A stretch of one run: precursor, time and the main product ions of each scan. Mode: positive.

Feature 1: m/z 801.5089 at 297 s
Main peaks (>15%): 801.508
Other peaks (<15%): 487.297	614.420	705.474	757.487	758.480	783.498

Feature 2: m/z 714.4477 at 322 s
Main peaks (>15%): 714.450
Other peaks (<15%): 239.165	710.500	712.277

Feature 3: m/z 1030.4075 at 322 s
Main peaks (>15%): 1030.407
Other peaks (<15%): 228.005	230.000	413.090	581.161	730.257	898.344

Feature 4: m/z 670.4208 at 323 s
Main peaks (>15%): 670.422
Other peaks (<15%): 171.057	175.075

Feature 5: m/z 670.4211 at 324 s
Main peaks (>15%): 337.107	670.422
Other peaks (<15%): 230.129	245.130	347.165	526.177	667.459

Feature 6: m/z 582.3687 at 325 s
Main peaks (>15%): 582.368
Other peaks (<15%): 171.059	186.099	202.086	218.082	227.120	232.093	243.125	303.137	331.169	338.107

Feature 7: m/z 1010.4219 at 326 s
Main peaks (>15%): 228.001	229.999	411.090	413.089	485.254	895.338	896.338	897.334	898.339
Other peaks (<15%): 114.095	134.096	231.005	275.181	296.181	412.096	414.095	415.092	457.262	458.260	551.168	581.162	735.258	855.304	1008.432	1010.414

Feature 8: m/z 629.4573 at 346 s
Main peaks (>15%): 317.208	318.211	629.462
Other peaks (<15%): 121.065	207.099	319.220	335.215	336.219	337.104

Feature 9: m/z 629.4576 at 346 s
Main peaks (>15%): 198.067	317.208	318.210	629.456
Other peaks (<15%): 121.065	200.064	207.096	280.261	301.221	315.195	317.265	319.188	335.224	337.108	499.205

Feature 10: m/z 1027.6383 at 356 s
Main peaks (>15%): 1027.642
Other peaks (<15%): 244.102	371.165	402.195	420.190	421.243	1023.391	1025.384

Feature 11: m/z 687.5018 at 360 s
Main peaks (>15%): 687.502
Other peaks (<15%): 137.098	506.392	655.464

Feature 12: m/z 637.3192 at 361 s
Main peaks (>15%): 637.318
Other peaks (<15%): 121.065	207.097	302.194	336.229	337.096

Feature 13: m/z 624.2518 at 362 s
Main peaks (>15%): 540.004	608.222	622.029	624.253
Other peaks (<15%): 115.077	201.126	246.927	289.936	309.191	311.952	447.346	476.006	521.216	535.233	546.210	547.247	558.019	563.229	579.219	580.229	594.242	605.226	609.225	621.233	622.240

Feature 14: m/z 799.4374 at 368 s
Main peaks (>15%): 717.513	718.513	719.516	797.438	799.436
Other peaks (<15%): 115.110	204.098	381.193	543.395	585.431	643.466	659.468	703.483	796.468

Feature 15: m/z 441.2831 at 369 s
Main peaks (>15%): 441.282
Other peaks (<15%): 105.067	201.190	245.147	275.150	329.253	411.330	423.340

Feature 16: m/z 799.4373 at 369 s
Main peaks (>15%): 704.493	717.510	718.516	719.516	797.440	799.438
Other peaks (<15%): 115.116	164.106	339.192	383.225	544.392	601.428	643.467	659.475	685.481	703.493

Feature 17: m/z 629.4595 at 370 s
Main peaks (>15%): 629.460
Other peaks (<15%): 121.063	171.121	215.120	257.104	313.129	317.203	337.105	461.323	627.288	627.391	627.432

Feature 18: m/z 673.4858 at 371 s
Main peaks (>15%): 673.487
Other peaks (<15%): 168.085	195.098	222.116	245.114	359.220	360.224	368.260	514.240	671.263	671.475

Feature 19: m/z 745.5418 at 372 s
Main peaks (>15%): 745.543
Other peaks (<15%): 112.087	208.127	349.234	367.246	743.525

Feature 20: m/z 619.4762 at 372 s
Main peaks (>15%): 121.064	245.129	289.942	291.934	302.148	331.943	393.969	413.975	415.968	475.990	535.242	540.003	558.015	608.225

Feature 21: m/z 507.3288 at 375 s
Main peaks (>15%): 507.329
Other peaks (<15%): 105.066	121.063	127.037	155.068	215.088	215.179	239.235	275.114	313.281	331.297	491.276

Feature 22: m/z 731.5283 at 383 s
Main peaks (>15%): 731.527
Other peaks (<15%): 135.046	137.063	727.488	728.430

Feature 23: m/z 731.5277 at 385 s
Main peaks (>15%): 731.528
Other peaks (<15%): 109.064	111.083	137.099	169.123	174.113	221.154	333.205	485.354	486.372	583.415	699.510	700.505

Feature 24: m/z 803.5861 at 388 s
Main peaks (>15%): 803.585
Other peaks (<15%): 111.081	131.090	153.128	185.155	272.170	385.175	771.548

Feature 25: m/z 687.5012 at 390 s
Main peaks (>15%): 687.501
Other peaks (<15%): 202.085	685.441

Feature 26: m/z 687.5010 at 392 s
Main peaks (>15%): 687.501
Other peaks (<15%): 222.115	252.192	315.149	685.486

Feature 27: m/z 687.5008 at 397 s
Main peaks (>15%): 685.487	687.501
Other peaks (<15%): 200.074	281.139	381.267

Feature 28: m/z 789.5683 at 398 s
Main peaks (>15%): 789.569
Other peaks (<15%): 143.071	229.179	655.316

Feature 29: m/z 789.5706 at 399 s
Main peaks (>15%): 789.571
Other peaks (<15%): 123.079	787.566

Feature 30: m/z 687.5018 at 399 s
Main peaks (>15%): 685.486	687.501
Other peaks (<15%): 380.268

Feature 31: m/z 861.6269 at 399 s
Main peaks (>15%): 861.627
Other peaks (<15%): 139.096	144.113	616.456

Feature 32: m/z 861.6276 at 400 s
Main peaks (>15%): 861.627
Other peaks (<15%): 141.103

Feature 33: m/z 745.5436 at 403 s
Main peaks (>15%): 745.543
Other peaks (<15%): 121.063	146.074	198.068	249.182	323.168	500.379	563.226	565.234	623.248	624.254	713.514	743.885

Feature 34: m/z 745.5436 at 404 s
Main peaks (>15%): 745.544
Other peaks (<15%): 115.111	174.109	199.064	269.205	563.232	623.254	625.263	729.342	743.531	743.879

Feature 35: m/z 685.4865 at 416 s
Main peaks (>15%): 685.486
Other peaks (<15%): 381.261	503.301	504.306	683.414

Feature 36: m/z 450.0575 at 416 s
Main peaks (>15%): 414.080	415.083	416.077	450.054
Other peaks (<15%): 220.053	221.140	221.190	248.046	249.055	250.060	251.047	252.063	262.065	264.058	290.099	411.332	417.078	417.135	418.068

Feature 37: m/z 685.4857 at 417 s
Main peaks (>15%): 685.487
Other peaks (<15%): 121.062	302.242	321.234	653.455	654.462

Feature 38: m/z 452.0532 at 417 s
Main peaks (>15%): 248.048	414.077	415.080	416.075	417.079	418.075	450.056	452.052
Other peaks (<15%): 196.029	197.086	207.044	208.054	213.081	220.010	220.052	222.033	222.067	222.112	234.029	234.069	235.037	249.056	250.061	252.062	262.061	263.067	264.058	419.072

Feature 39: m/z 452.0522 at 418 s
Main peaks (>15%): 248.047	262.061	414.079	415.082	416.075	417.077	418.077	450.053	452.053
Other peaks (<15%): 194.036	196.032	207.046	222.066	232.049	235.041	237.036	246.060	249.052	250.045	250.063	251.058	252.059	259.079	263.063	264.060	290.094	292.092	419.082

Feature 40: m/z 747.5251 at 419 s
Main peaks (>15%): 745.543	747.527
Other peaks (<15%): 127.117	201.113	601.474	646.477	647.471	685.518	686.531	703.539	726.371	729.515	743.534	744.532

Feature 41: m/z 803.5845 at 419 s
Main peaks (>15%): 803.583
Other peaks (<15%): 745.555	747.517	748.534	799.466	801.464	801.576

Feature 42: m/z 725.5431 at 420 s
Main peaks (>15%): 238.217	707.531	708.536	725.542
Other peaks (<15%): 120.064	129.102	173.091	235.206	239.220	252.231	326.281	517.437	518.434	535.446	689.529	709.539

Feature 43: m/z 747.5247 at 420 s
Main peaks (>15%): 745.541	747.524
Other peaks (<15%): 121.064	278.210	557.432	575.439	600.467	601.462	628.465	646.472	685.522	686.521	703.506	709.533	719.538	720.527	726.543	729.516	743.527	744.523

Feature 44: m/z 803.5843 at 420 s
Main peaks (>15%): 801.569	803.585
Other peaks (<15%): 200.065	592.305	747.523	748.513	748.569	801.474

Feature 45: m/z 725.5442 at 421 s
Main peaks (>15%): 238.218	707.532	708.534	725.542
Other peaks (<15%): 120.067	129.102	173.092	191.100	235.204	239.220	252.233	363.302	517.438	535.449	536.453	709.538

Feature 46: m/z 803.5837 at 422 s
Main peaks (>15%): 801.566	803.582
Other peaks (<15%): 111.079	140.075	198.066	482.255	592.313	747.532	801.662

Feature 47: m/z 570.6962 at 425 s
Main peaks (>15%): 113.022	121.064	137.059	174.091	175.075	202.087	208.135	220.097	274.182	298.179	316.192	326.176	344.186	386.193	496.666	497.662	498.168	539.186	559.189	559.691	560.189	560.692	561.189	568.196	568.696	569.195	570.703
Other peaks (<15%): 195.018

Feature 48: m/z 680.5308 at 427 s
Main peaks (>15%): 111.080	115.111	137.095	169.122	251.199	439.317	471.348	472.345	503.371	504.374	535.398	536.403	567.425
Other peaks (<15%): 111.043	137.059	147.080	163.108	179.107	193.160	195.138	199.111	211.131	225.184	237.148	321.203	327.216	393.301	631.479

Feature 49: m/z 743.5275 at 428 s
Main peaks (>15%): 743.529
Other peaks (<15%): 121.066	626.462	685.482	686.500	712.508

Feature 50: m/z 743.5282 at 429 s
Main peaks (>15%): 743.529
Other peaks (<15%): 121.064	202.090	389.299	465.324	466.345	498.359	569.690	685.486	686.496	687.500	711.497	725.540

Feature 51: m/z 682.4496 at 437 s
Main peaks (>15%): 115.110	199.170	237.146	439.311	471.337	503.371	504.383	535.397	567.422	568.442	600.458	650.424	653.451	679.413	682.446
Other peaks (<15%): 111.081	131.085	137.047	261.186	263.161	536.399	555.389	651.424

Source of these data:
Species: Cyanobacteria
Mass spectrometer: maXis
Title: Cyanobacteria Plate 32 33 34
Keywords: cyanobacterial extracts
